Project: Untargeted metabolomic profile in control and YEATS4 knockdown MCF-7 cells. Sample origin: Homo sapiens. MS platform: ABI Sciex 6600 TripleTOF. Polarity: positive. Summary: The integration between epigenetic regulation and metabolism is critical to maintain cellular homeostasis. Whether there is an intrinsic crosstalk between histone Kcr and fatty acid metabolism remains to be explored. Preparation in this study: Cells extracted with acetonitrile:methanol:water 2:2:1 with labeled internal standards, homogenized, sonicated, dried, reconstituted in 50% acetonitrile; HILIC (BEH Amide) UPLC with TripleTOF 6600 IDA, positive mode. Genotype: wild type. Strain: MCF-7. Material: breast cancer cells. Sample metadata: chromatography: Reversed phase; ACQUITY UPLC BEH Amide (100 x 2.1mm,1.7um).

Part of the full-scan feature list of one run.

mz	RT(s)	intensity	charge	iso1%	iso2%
776.556	105	2.9e3	-	-	-
711.505	105	1.4e3	-	-	-
756.269	105	3.7e3	-	-	-
797.568	105	1.7e3	-	-	-
829.606	105	1.5e3	-	-	-
815.626	105	1.5e3	1	76	-
801.570	105	1.4e3	-	-	-
742.568	106	1.0e4	-	-	-
83.012	106	2.5e3	-	-	-
153.072	106	1.7e3	-	-	-
650.501	107	3.1e3	-	-	-
253.119	107	1.7e3	-	-	-
476.325	107	3.4e3	1	24	-
267.156	108	4.8e3	1	25	-
715.540	108	4.2e3	-	-	-
184.079	108	3.5e3	-	-	-
803.578	108	2.8e3	-	-	-
801.581	108	2.4e3	-	-	-
819.581	108	1.5e3	-	-	-
711.514	108	1.4e3	-	-	-
575.527	109	2.7e3	1	51	-
326.392	109	1.5e3	-	-	-
743.570	110	5.1e3	-	-	-
770.540	110	5.0e3	-	-	-
728.322	110	4.2e3	-	-	-
750.538	110	3.8e3	-	-	-
796.564	110	2.4e3	-	-	-
848.617	110	1.3e3	-	-	-
736.600	110	7.0e3	-	-	-
153.070	110	2.1e3	-	-	-
723.593	110	1.7e3	-	-	-
713.524	111	2.3e3	-	-	-
820.589	111	1.7e3	-	-	-
729.324	111	2.3e3	-	-	-
823.604	112	1.7e3	-	-	-
548.499	112	1.4e3	-	-	-
822.596	112	1.4e3	-	-	-
275.288	112	1.4e3	-	-	-
520.355	113	3.3e3	1	34	-
313.286	113	2.6e3	1	25	-
